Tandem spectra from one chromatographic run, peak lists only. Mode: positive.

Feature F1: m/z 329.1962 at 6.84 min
Peak m/z: 307.2130; 329.1931; 289.2045; 121.0119; 223.1195; 137.0080; 205.1039; 308.2228; 171.0112; 327.2749; 153.0058; 309.2571; 155.0157; 77.0083; 284.2933; 310.2098; 95.0171; 310.3136; 282.8553; 124.0863; 327.1853; 122.0166; 167.9504; 106.0883; 197.0952; 271.9010; 290.2135; 168.9932
Abundance: 999; 888; 830; 604; 551; 440; 369; 333; 240; 218; 213; 200; 191; 178; 146; 142; 133; 133; 124; 115; 115; 111; 84; 80; 80; 80; 80; 71

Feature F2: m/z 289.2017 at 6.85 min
Peak m/z: 121.0153; 137.0082; 223.1192; 239.1140; 153.0038; 171.0139; 224.1222; 123.0108; 122.0130; 206.1136; 289.1999; 264.8757; 221.1024; 151.1007; 104.9783; 237.0095; 287.3156; 138.0105; 155.0253; 205.1338; 173.0149; 107.0700; 118.9953; 225.1111; 240.1130; 169.1420; 243.9851; 249.0655
Abundance: 999; 906; 717; 585; 463; 323; 221; 201; 186; 166; 157; 134; 111; 108; 93; 93; 90; 82; 79; 76; 73; 70; 70; 70; 70; 64; 64; 61

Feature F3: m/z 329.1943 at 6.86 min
Peak m/z: 307.2118; 121.0124; 137.0067; 223.1181; 153.0047; 205.1053; 289.2017; 77.0051; 171.0090; 327.2127; 327.2732; 119.0012; 135.9903; 100.0795; 312.3332; 213.9780; 231.1154; 187.1107; 190.0202; 135.0012; 249.2542; 155.0197; 221.0996; 245.0317; 188.9190; 298.9825; 174.9513; 188.0836
Abundance: 999; 534; 517; 413; 301; 184; 181; 152; 135; 135; 129; 106; 92; 89; 89; 86; 86; 83; 83; 77; 77; 75; 75; 69; 66; 66; 63; 63

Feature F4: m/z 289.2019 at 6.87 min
Peak m/z: 137.0084; 121.0135; 223.1182; 205.1075; 239.1120; 153.0040; 221.1015; 171.0123; 222.9672; 240.1087; 263.1240; 266.9727; 107.0567; 122.0144; 139.0115; 221.9812; 156.0193; 264.9415; 162.9107; 170.1182; 219.8679
Abundance: 999; 651; 432; 295; 259; 254; 112; 99; 86; 74; 71; 66; 64; 61; 58; 56; 53; 53; 51; 51; 41

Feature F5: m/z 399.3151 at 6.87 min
Peak m/z: 115.9585; 377.0101; 366.9977; 133.9701; 325.9837; 336.9814; 356.9936; 397.2466; 368.0143; 310.9739; 340.3634; 377.1245; 186.9618; 268.9231; 177.9729; 348.2385; 151.9799; 345.9938; 101.0948; 291.9764; 366.9355; 228.9112; 287.9391; 295.9779; 296.2892; 397.3247; 395.2072; 397.1567
Abundance: 999; 864; 515; 440; 354; 328; 279; 274; 209; 204; 204; 188; 183; 172; 166; 166; 161; 161; 156; 150; 145; 140; 140; 140; 140; 140; 134; 134

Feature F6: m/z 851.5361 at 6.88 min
Peak m/z: 851.5369; 805.5356; 848.5961; 847.5776; 486.0765; 87.0446; 353.3156; 849.0393; 282.9878; 848.8032; 218.0622; 806.5403; 326.9949; 604.5201; 156.9889; 592.3596; 351.3014; 760.8391; 115.9606; 217.1191; 242.2816; 814.2325; 80.9508; 577.8344; 751.2568; 793.1979; 829.3575; 437.0870
Abundance: 999; 139; 139; 102; 92; 89; 84; 76; 71; 71; 68; 68; 63; 63; 60; 60; 58; 58; 55; 52; 52; 52; 50; 50; 50; 50; 50; 47

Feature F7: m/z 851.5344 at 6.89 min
Peak m/z: 851.5304; 805.5355; 806.5353; 747.4832; 299.1394; 375.8965; 848.5685; 276.9984; 258.8971; 849.5770; 387.0011; 782.0589; 357.9757; 543.0778; 808.5493; 313.1333; 475.2654; 511.0312; 847.5701; 848.6407; 291.1624; 641.0538; 835.1419; 382.1905; 689.4440; 698.6221; 769.2656; 803.9955
Abundance: 999; 128; 50; 48; 45; 35; 35; 33; 32; 32; 31; 31; 29; 29; 29; 28; 28; 28; 28; 28; 27; 27; 27; 26; 26; 26; 26; 26

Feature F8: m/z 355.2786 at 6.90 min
Peak m/z: 355.2805; 331.3046; 313.2934; 332.3045; 353.2889; 164.1308; 208.0810; 230.8686; 177.1083; 103.0548; 229.1102; 155.0727; 343.0123; 256.7590; 318.1688; 109.1031; 119.0299; 97.0998; 286.1976; 296.2949; 77.0300; 336.2986; 294.3181; 312.3084; 334.3051; 353.3425; 81.0667
Abundance: 999; 179; 71; 64; 63; 52; 52; 42; 41; 39; 38; 35; 35; 33; 33; 31; 30; 29; 27; 27; 26; 25; 24; 24; 24; 22; 21

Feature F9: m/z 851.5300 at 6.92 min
Peak m/z: 851.5320; 847.5672; 848.6000; 805.5391; 805.5151; 806.5426; 849.5966; 87.0427; 252.0122; 399.1638; 807.5513; 285.9253; 591.7157; 445.7308; 657.1383; 788.5264; 314.8764; 382.2720; 435.1978; 779.2905; 143.0126; 757.7838; 697.4880; 766.0005; 322.8907; 545.7151; 627.6892; 783.9838
Abundance: 999; 117; 100; 91; 84; 75; 64; 60; 60; 59; 59; 53; 53; 50; 50; 50; 48; 48; 48; 48; 46; 44; 43; 43; 41; 41; 41; 41

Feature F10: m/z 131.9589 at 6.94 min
Peak m/z: 121.9663; 131.9621; 90.9039; 123.9635; 86.0951; 122.0204; 108.9150; 118.9097; 103.9546; 117.9466; 122.9696
Abundance: 999; 392; 69; 41; 37; 33; 24; 21; 19; 12; 10

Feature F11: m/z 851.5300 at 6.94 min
Peak m/z: 851.5370; 712.8009; 805.3128; 293.1950; 805.5451; 821.8186; 146.9677; 787.0872; 811.0258; 806.5666; 786.4789; 188.1208; 519.3018; 612.9991; 793.7178; 549.7012; 247.3051; 289.2097; 389.3053; 450.8249; 575.5447; 642.9146; 403.0351; 794.0363; 205.0962; 806.5038; 219.9373; 590.9507
Abundance: 999; 86; 79; 77; 77; 74; 67; 65; 65; 63; 58; 56; 51; 51; 51; 49; 46; 46; 46; 46; 46; 46; 44; 44; 42; 42; 39; 39

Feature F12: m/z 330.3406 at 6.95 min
Peak m/z: 330.3379; 308.8892; 312.3279; 88.0745; 205.0878; 210.0156; 179.0905; 154.0052; 240.1007; 271.9564; 254.8694; 255.8018; 151.0966; 272.1104; 186.8783; 290.8822; 181.9811; 258.8716; 321.2793; 167.8992; 184.0664; 189.0978; 177.1260; 137.0078; 289.9431; 328.2581
Abundance: 999; 174; 100; 76; 76; 76; 71; 69; 69; 69; 64; 64; 62; 62; 59; 59; 55; 55; 52; 50; 50; 50; 48; 45; 43; 38

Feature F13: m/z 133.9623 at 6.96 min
Peak m/z: 123.9634; 133.9592; 117.0924; 122.9718; 121.9622; 92.9007; 91.9038
Abundance: 999; 671; 100; 88; 76; 59; 53

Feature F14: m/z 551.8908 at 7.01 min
Peak m/z: 549.2391; 533.1866; 135.0779; 311.0096; 543.3628; 407.2876; 185.9457; 539.6924; 394.8914; 516.3418; 278.8859; 542.8249; 431.2477; 469.3943; 515.1954; 117.0907; 304.8586; 447.2922; 141.0155; 404.7220; 421.7576; 313.1687; 430.2842; 534.0735; 549.3264; 473.1364
Abundance: 999; 897; 845; 768; 743; 666; 640; 640; 615; 615; 563; 563; 538; 538; 538; 512; 512; 512; 487; 487; 487; 461; 461; 461; 461; 435

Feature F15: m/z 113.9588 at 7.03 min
Peak m/z: 100.9426; 90.9465; 100.0056; 83.0595
Abundance: 999; 887; 95; 83

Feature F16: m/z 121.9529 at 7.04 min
Peak m/z: 113.9623; 99.9477; 111.9673; 109.9438; 102.8923; 115.9398; 83.0593
Abundance: 999; 641; 163; 101; 94; 94; 87

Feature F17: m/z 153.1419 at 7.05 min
Peak m/z: 153.1385; 150.8623; 120.9102; 142.9662
Abundance: 999; 121; 66; 66

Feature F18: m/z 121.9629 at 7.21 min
Peak m/z: 121.9661; 113.9643; 99.9485; 100.9354
Abundance: 999; 280; 179; 46

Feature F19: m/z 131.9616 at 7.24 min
Peak m/z: 121.9669; 131.9602; 103.9564; 86.0952; 90.9022; 90.9344; 88.0124; 99.0021; 108.9120; 80.9388
Abundance: 999; 780; 84; 74; 71; 48; 36; 31; 31; 30

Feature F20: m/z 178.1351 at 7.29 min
Peak m/z: 119.0514; 91.0505
Abundance: 999; 771

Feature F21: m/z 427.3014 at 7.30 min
Peak m/z: 427.3018; 88.9703; 342.7873; 144.9924; 141.9573; 356.2389; 413.2141; 385.2793; 154.0093; 242.9317; 289.0365; 310.2107; 297.1440; 363.1546; 233.1870; 366.8678; 401.1953; 425.2742; 142.0442; 202.0117; 232.0563; 363.3224; 283.2124
Abundance: 999; 76; 76; 74; 58; 58; 58; 56; 54; 52; 52; 50; 48; 45; 43; 41; 41; 41; 39; 39; 37; 37; 35

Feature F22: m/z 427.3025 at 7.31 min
Peak m/z: 427.3025; 336.3288; 193.0764; 385.0679; 189.0920; 389.8375; 311.2928; 351.2949; 202.8622; 301.1348; 158.0855; 278.0977; 360.2699; 420.4229; 307.1992; 401.7960
Abundance: 999; 53; 50; 48; 46; 43; 41; 41; 40; 38; 35; 35; 35; 35; 31; 30

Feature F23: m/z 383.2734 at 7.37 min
Peak m/z: 381.3301; 239.1736; 77.0041; 111.0644; 133.9715; 196.1225; 335.1345; 229.2760; 245.9254; 365.2937; 167.1047; 354.3370; 363.2686; 348.8684; 243.8799; 338.3454
Abundance: 999; 233; 226; 226; 185; 178; 171; 164; 164; 164; 157; 144; 144; 130; 116; 116

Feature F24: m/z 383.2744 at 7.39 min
Peak m/z: 383.2768; 381.3334; 113.0715; 294.8670; 123.1185; 274.9649; 213.1664; 363.3113; 163.1463; 161.1340; 337.1707; 336.3266; 178.0398; 204.8968
Abundance: 999; 125; 94; 84; 82; 72; 70; 70; 67; 63; 58; 55; 48; 48

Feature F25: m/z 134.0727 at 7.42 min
Peak m/z: 123.9640; 134.0726; 122.9710; 78.0344; 105.9496; 90.9352; 92.9357; 105.0394; 89.0634; 115.9387; 121.9659
Abundance: 999; 282; 84; 48; 42; 39; 37; 37; 34; 34; 26

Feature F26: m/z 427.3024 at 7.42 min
Peak m/z: 427.3040; 292.1278; 89.0582; 249.1261; 258.1936; 80.9465; 121.9644; 265.2538; 289.0704; 425.2904
Abundance: 999; 64; 60; 49; 45; 43; 43; 41; 38; 34

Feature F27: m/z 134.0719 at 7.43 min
Peak m/z: 123.9634; 134.0711; 89.0590; 123.8392; 80.9938; 122.9679; 124.0992
Abundance: 999; 215; 50; 50; 48; 46; 42

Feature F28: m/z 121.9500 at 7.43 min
Peak m/z: 113.9643; 99.9479; 80.9377; 115.9397; 97.9343; 100.9436
Abundance: 999; 696; 370; 274; 237; 222

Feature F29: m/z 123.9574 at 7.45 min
Peak m/z: 113.9630; 99.9488; 109.9462; 121.9646; 112.9550; 115.9433; 95.9581; 105.9524; 97.9319; 105.9365; 115.9646; 121.9942; 90.9475
Abundance: 999; 439; 376; 212; 191; 191; 163; 156; 142; 135; 128; 120; 113

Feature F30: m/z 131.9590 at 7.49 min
Peak m/z: 121.9654; 131.9611; 86.0964; 90.9023; 118.9125; 103.9616
Abundance: 999; 641; 83; 47; 33; 29

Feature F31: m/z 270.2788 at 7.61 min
Peak m/z: 270.2811; 86.1033; 125.1342; 109.0999; 189.1239; 155.9738; 123.0404; 228.8863; 247.8494
Abundance: 999; 153; 104; 101; 86; 83; 77; 58; 58

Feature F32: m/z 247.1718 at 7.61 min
Peak m/z: 124.0868; 206.1388; 148.0882; 150.0784; 194.1328; 85.1044; 218.0601; 115.0561; 202.0876; 112.0268; 185.1797; 188.0639; 149.0854
Abundance: 999; 110; 96; 82; 82; 79; 74; 71; 71; 68; 52; 52; 49

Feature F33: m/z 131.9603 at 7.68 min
Peak m/z: 121.9658; 131.9624; 86.0960; 122.9685; 123.9611
Abundance: 999; 883; 112; 76; 33

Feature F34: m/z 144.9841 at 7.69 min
Peak m/z: 121.9657; 131.9615; 144.9815; 123.9648; 133.9592; 132.9614; 122.9690; 103.9547
Abundance: 999; 560; 500; 26; 20; 17; 15; 10

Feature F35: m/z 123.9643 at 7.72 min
Peak m/z: 123.9645; 116.9732; 99.9457; 115.9613; 106.0675; 121.9664
Abundance: 999; 63; 51; 49; 46; 39

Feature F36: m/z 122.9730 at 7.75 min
Peak m/z: 99.9458; 113.9473; 102.0149; 109.9365
Abundance: 999; 380; 239; 239

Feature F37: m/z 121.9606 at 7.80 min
Peak m/z: 99.9503; 103.9564; 97.9505
Abundance: 999; 928; 785

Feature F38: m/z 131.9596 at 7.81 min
Peak m/z: 121.9652; 131.9612; 86.0950; 84.9921; 122.9709
Abundance: 999; 649; 115; 39; 35

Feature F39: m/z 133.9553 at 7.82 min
Peak m/z: 123.9633; 117.0839; 89.0570; 79.0528; 122.9671
Abundance: 999; 50; 45; 40; 32

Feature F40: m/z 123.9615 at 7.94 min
Peak m/z: 123.9640; 113.9627; 116.9714
Abundance: 999; 64; 31

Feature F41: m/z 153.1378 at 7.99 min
Peak m/z: 153.1393; 91.0530
Abundance: 999; 47

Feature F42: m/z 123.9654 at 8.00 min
Peak m/z: 123.9637; 115.9639; 105.9541; 85.9949
Abundance: 999; 104; 65; 43

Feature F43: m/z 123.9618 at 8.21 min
Peak m/z: 123.9631; 83.0613; 115.9608; 121.9678; 100.9442; 113.9607; 120.9379
Abundance: 999; 112; 53; 49; 45; 43; 37

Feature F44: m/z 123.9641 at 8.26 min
Peak m/z: 123.9643; 113.9637; 120.9301; 82.9353; 83.0622; 99.9437; 121.9634
Abundance: 999; 80; 64; 54; 54; 52; 44

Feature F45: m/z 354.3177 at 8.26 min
Peak m/z: 331.3062; 313.2841; 332.3088; 354.3199; 127.0940; 77.0046; 117.0734; 331.2653; 113.0778; 333.3101; 99.0625; 295.2839; 310.3191; 164.8749; 319.1331; 149.0986; 190.9035; 163.1170; 314.2892; 89.0404; 213.8761; 313.2465; 183.1563; 94.0607; 205.0226; 352.3177; 167.1266; 318.2453
Abundance: 999; 259; 224; 215; 168; 143; 133; 120; 79; 79; 77; 75; 75; 73; 70; 64; 64; 62; 62; 60; 60; 58; 56; 54; 52; 52; 50; 48

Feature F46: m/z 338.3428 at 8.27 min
Peak m/z: 338.3452; 83.0856; 303.3200; 321.3122; 111.0766; 256.2537; 235.0907; 123.1156; 268.1860; 240.8735; 225.0759; 298.3187; 149.0643; 247.1601; 245.1858; 279.3013; 156.1387; 296.2172; 336.3293; 170.1505; 131.0838; 167.1742; 170.0978; 198.2188; 142.1268; 139.1108; 303.2868; 152.1469
Abundance: 999; 158; 117; 102; 84; 84; 81; 76; 76; 74; 69; 69; 66; 66; 64; 64; 61; 61; 61; 58; 56; 56; 51; 51; 48; 46; 46; 43

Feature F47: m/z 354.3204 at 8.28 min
Peak m/z: 331.3020; 354.3204; 332.3044; 313.2883; 295.2766; 117.0719; 118.0755; 77.0046; 217.2067; 103.0551; 150.0655; 351.2185; 249.0913; 113.1308; 126.1325; 198.1823; 243.1351; 296.2924; 352.3761; 111.1164; 130.0587; 177.1299; 254.2537; 200.8588; 333.3014; 191.1330; 248.1821; 338.3336
Abundance: 999; 299; 276; 250; 230; 221; 100; 98; 98; 95; 95; 92; 89; 86; 80; 80; 80; 80; 80; 75; 75; 72; 72; 66; 66; 63; 60; 60

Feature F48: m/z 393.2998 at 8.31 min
Peak m/z: 393.3006; 377.1754; 151.0959; 177.9362; 391.1570; 313.1562; 391.2551; 120.0792; 149.0223; 323.1935; 157.0009; 391.2323; 391.2965; 133.0909; 332.9047; 346.9557; 377.3558
Abundance: 999; 137; 114; 114; 111; 101; 90; 80; 80; 80; 77; 77; 74; 70; 64; 64; 54

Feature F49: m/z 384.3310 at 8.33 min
Peak m/z: 384.3308; 338.3371; 318.7488; 135.1186; 339.3396; 115.0361; 85.1030; 175.1503; 141.0947; 132.9708; 83.0837; 156.9676; 382.3274; 198.9782; 262.1475; 202.1059; 209.0046; 216.0269; 289.1194; 321.2909; 341.1922
Abundance: 999; 282; 107; 104; 104; 92; 89; 89; 74; 71; 66; 61; 61; 53; 53; 51; 48; 46; 46; 46; 41

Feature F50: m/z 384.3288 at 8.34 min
Peak m/z: 384.3303; 338.3394; 198.8753; 133.0977; 124.1172; 366.1982; 263.9841; 155.0617; 245.1005; 107.0064; 338.3877; 121.1029; 145.0650; 347.3341; 191.0007; 323.8218; 183.1018; 285.1993; 221.0654; 224.9424; 341.2010; 314.1067; 322.3145; 338.2771; 382.3197; 316.3022
Abundance: 999; 118; 35; 34; 33; 33; 32; 30; 30; 29; 29; 28; 28; 27; 26; 26; 25; 25; 23; 22; 21; 20; 20; 20; 18; 16

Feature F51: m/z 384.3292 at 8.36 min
Peak m/z: 384.3302; 338.3440; 87.0417; 210.2165; 339.3464; 348.2760; 75.0971; 382.2523; 382.3301; 268.1928; 97.1020; 239.0864; 344.3330; 227.9474; 284.9007; 321.3227; 230.1151; 367.3184; 375.6783
Abundance: 999; 176; 60; 35; 32; 30; 29; 29; 29; 27; 26; 23; 23; 22; 22; 21; 18; 17; 17

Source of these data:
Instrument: maXis
Study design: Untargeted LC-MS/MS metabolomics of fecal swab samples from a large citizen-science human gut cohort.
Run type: blank
Dataset: AmericanGut3K dataset
